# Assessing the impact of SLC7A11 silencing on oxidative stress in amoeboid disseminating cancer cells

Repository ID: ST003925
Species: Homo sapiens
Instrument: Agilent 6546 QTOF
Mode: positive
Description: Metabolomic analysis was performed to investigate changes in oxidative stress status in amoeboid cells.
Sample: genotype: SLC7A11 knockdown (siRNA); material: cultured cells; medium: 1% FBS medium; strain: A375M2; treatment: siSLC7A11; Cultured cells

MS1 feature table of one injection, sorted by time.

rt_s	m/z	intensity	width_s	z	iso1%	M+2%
483	456.007	2.6e4	7	1	16	-
483	174.148	1.9e4	6	-	-	-
483	440.041	9.6e3	6	-	-	-
483	357.974	7.6e3	12	-	-	-
483	150.022	7.2e3	5	-	-	-
483	200.058	6.1e3	7	-	-	-
484	128.001	1.8e4	7	-	-	-
484	465.126	1.2e4	7	-	-	-
484	477.990	8.8e3	6	-	-	-
484	261.089	6.4e3	11	-	-	-
485	211.143	2.6e4	5	-	-	-
485	521.333	8.3e3	5	-	-	-
485	254.185	8.3e3	7	-	-	-
485	136.075	6.9e3	8	-	-	-
485	231.083	6.5e3	5	-	-	-
485	123.116	6.0e3	10	-	-	-
486	690.193	2.2e4	3	-	-	-
486	224.088	2.2e4	9	-	-	-
486	477.100	1.7e4	3	-	-	-
486	823.008	1.6e4	3	-	-	-
486	653.061	1.4e4	4	-	-	-
486	102.091	1.2e4	9	-	-	-
486	669.026	1.2e4	3	-	-	-
486	486.359	1.0e4	10	-	-	-
486	844.990	9.4e3	5	-	-	-
486	860.956	6.9e3	8	-	-	-
486	807.041	6.3e3	7	-	-	-
487	277.095	7.2e3	11	-	-	-
487	112.037	5.5e3	22	-	-	-
488	1335.340	1.5e4	16	-	-	-
488	1300.405	7.8e3	9	-	-	-
488	257.075	6.2e3	15	-	-	-
488	1405.342	5.4e3	14	-	-	-
488	1515.473	5.4e3	6	-	-	-
489	313.083	2.0e4	16	-	-	-
489	434.111	1.4e4	16	-	-	-
489	433.485	1.2e4	16	-	-	-
489	1386.375	1.0e4	14	1	53	-
489	108.044	9.5e3	17	-	-	-
489	259.037	8.1e3	14	-	-	-
489	890.245	8.0e3	16	-	-	-
489	128.077	7.8e3	17	-	-	-
489	434.076	7.1e3	9	3	54	-
489	269.056	6.3e3	15	-	-	-
489	112.021	6.2e3	16	-	-	-
489	433.612	5.8e3	9	-	-	-
490	199.070	1.1e4	15	-	-	-
490	295.073	7.6e3	16	-	-	-
490	247.073	6.3e3	17	-	-	-
490	141.101	5.8e3	4	-	-	-
491	1063.208	2.0e4	18	-	-	-
491	472.088	1.8e4	20	-	-	-
491	302.194	1.2e4	12	-	-	-
491	561.194	1.1e4	7	-	-	-
491	410.097	9.7e3	18	-	-	-
491	438.091	9.6e3	19	-	-	-
491	471.202	7.9e3	4	-	-	-
491	632.071	6.2e3	5	-	-	-
491	354.164	6.1e3	6	-	-	-
491	1117.118	6.0e3	8	-	-	-
491	601.331	5.6e3	8	-	-	-
491	433.631	5.5e3	15	-	-	-
492	1042.230	2.0e4	17	-	-	-
492	537.183	1.6e4	7	-	-	-
492	144.065	1.1e4	4	-	-	-
492	490.157	8.6e3	7	-	-	-
492	477.315	8.3e3	4	-	-	-
492	1065.192	7.3e3	9	-	-	-
492	332.106	5.8e3	15	-	-	-
493	129.995	9.2e3	17	-	-	-
493	107.060	8.3e3	17	-	-	-
493	114.000	8.3e3	16	-	-	-
493	1336.359	6.1e3	9	-	-	-
494	376.115	1.7e4	16	-	-	-
494	433.409	1.6e4	16	-	-	-
494	433.434	1.1e4	16	3	59	-
494	1298.893	9.9e3	9	1	32	-
494	153.065	9.8e3	16	-	-	-
494	1385.373	9.6e3	14	2	131	-
494	433.667	7.3e3	11	-	-	-
494	156.010	7.2e3	17	-	-	-
494	433.645	6.7e3	12	3	70	-
494	1385.393	6.6e3	7	-	-	-
494	433.690	6.1e3	12	3	75	-
494	433.819	5.7e3	15	-	-	-
495	230.046	2.0e4	16	-	-	-
495	1297.894	1.6e4	6	1	40	20
495	1513.457	1.5e4	6	2	133	-
495	1319.371	1.4e4	16	-	-	-
495	259.073	1.4e4	20	-	-	-
495	181.060	8.9e3	17	-	-	-
495	1602.436	8.7e3	14	-	-	-
495	185.037	7.8e3	16	-	-	-
495	1308.883	7.1e3	10	2	84	-
495	187.053	7.0e3	15	-	-	-
495	433.585	6.7e3	11	-	-	-
495	433.749	6.5e3	12	-	-	-
495	433.732	6.2e3	16	-	-	-
495	1601.449	6.2e3	7	2	150	-
495	433.847	6.0e3	16	-	-	-
495	1404.346	5.8e3	14	2	101	-
496	1473.356	2.1e4	16	1	80	40
496	258.089	1.8e4	16	-	-	-
496	142.031	1.5e4	16	-	-	-
496	239.083	1.5e4	17	-	-	-
496	128.033	1.4e4	17	-	-	-
496	233.058	1.3e4	16	-	-	-
496	1043.228	9.7e3	17	1	35	-
496	433.507	8.7e3	14	-	-	-
496	1336.342	8.6e3	16	1	55	-
496	145.060	7.9e3	15	-	-	-
496	1601.435	7.8e3	9	2	119	-
496	229.062	7.4e3	15	-	-	-
496	1386.874	7.1e3	15	-	-	-
496	1601.958	5.9e3	13	2	158	-
496	1337.339	5.8e3	16	-	-	-
496	433.942	5.4e3	16	2	67	-
497	433.382	2.1e4	16	1	30	-
497	160.042	2.0e4	17	-	-	-
497	441.329	1.0e4	6	1	45	-
497	102.054	5.7e3	19	-	-	-
497	136.038	5.5e3	16	-	-	-
497	213.068	5.4e3	16	-	-	-
498	340.094	1.8e4	16	1	22	-
498	1080.177	1.3e4	18	1	51	-
498	1511.302	1.2e4	17	1	64	43
498	710.082	1.2e4	8	-	-	-
498	372.103	1.1e4	17	-	-	-
498	1320.373	1.0e4	15	1	57	-
498	828.427	8.8e3	5	-	-	-
498	433.532	7.5e3	16	-	-	-
498	183.058	7.5e3	10	-	-	-
498	269.074	7.3e3	16	-	-	-
498	1065.199	7.2e3	10	-	-	-
498	621.326	5.8e3	8	-	-	-
498	562.177	5.8e3	12	-	-	-
499	709.796	1.8e4	7	-	-	-
499	827.926	1.7e4	7	3	95	-
499	827.759	1.6e4	6	3	115	-
499	129.065	1.3e4	12	-	-	-
499	709.938	1.2e4	7	-	-	-
499	709.652	1.2e4	7	-	-	-
499	364.115	1.1e4	6	-	-	-
499	993.309	1.0e4	6	-	-	-
499	213.534	8.7e3	20	-	-	-
499	710.226	8.4e3	7	-	-	-
499	993.511	8.3e3	6	-	-	-
499	231.042	7.8e3	17	-	-	-
499	709.509	7.3e3	5	-	-	-
499	286.095	6.9e3	10	-	-	-
499	417.129	6.4e3	7	-	-	-
499	993.110	6.3e3	6	-	-	-
499	993.709	6.0e3	5	-	-	-
499	633.073	5.6e3	14	-	-	-
499	1217.204	5.6e3	11	-	-	-
500	369.211	2.3e4	6	1	26	-
500	326.076	1.0e4	19	-	-	-
500	1064.209	9.0e3	17	-	-	-
500	1495.335	8.7e3	17	1	71	60
500	433.742	5.7e3	14	-	-	-
500	477.161	5.6e3	11	-	-	-
500	827.591	5.4e3	7	-	-	-
501	633.058	1.1e4	20	1	31	-
501	909.226	8.3e3	8	1	48	-
501	1255.133	8.0e3	8	-	-	-
501	473.086	7.9e3	19	-	-	-
501	1217.188	7.4e3	8	-	-	-
501	398.097	6.3e3	18	-	-	-
501	437.107	5.7e3	18	-	-	-
501	116.034	5.6e3	5	-	-	-
502	631.071	1.7e4	9	-	-	-
502	197.988	1.6e4	20	-	-	-
502	530.188	1.4e4	9	1	21	-
502	684.993	1.0e4	5	-	-	-
502	1101.150	9.9e3	8	-	-	-
502	144.064	9.7e3	5	-	-	-
502	1085.186	8.8e3	8	1	55	-
502	536.267	7.5e3	4	-	-	-
502	116.070	6.6e3	10	-	-	-
502	1277.116	6.6e3	7	-	-	-
502	141.101	5.8e3	6	-	-	-
502	1117.116	5.5e3	7	-	-	-
503	477.099	1.9e4	6	1	26	-
503	823.008	1.7e4	6	1	36	-
503	669.025	1.6e4	5	-	-	-
503	653.061	1.5e4	6	-	-	-
503	844.987	1.1e4	5	1	30	-
503	807.039	8.5e3	6	-	-	-
503	691.008	6.2e3	4	-	-	-
503	263.098	5.8e3	9	-	-	-
504	252.142	6.9e3	6	-	-	-
504	829.022	6.5e3	4	-	-	-
504	499.080	6.1e3	5	-	-	-
504	866.965	5.5e3	5	-	-	-
505	244.062	5.7e3	4	-	-	-
506	428.826	2.5e4	20	-	-	-
506	295.138	1.0e4	9	-	-	-
506	372.869	8.4e3	50	-	-	-
506	123.116	7.8e3	5	-	-	-
506	585.370	7.6e3	7	1	44	-
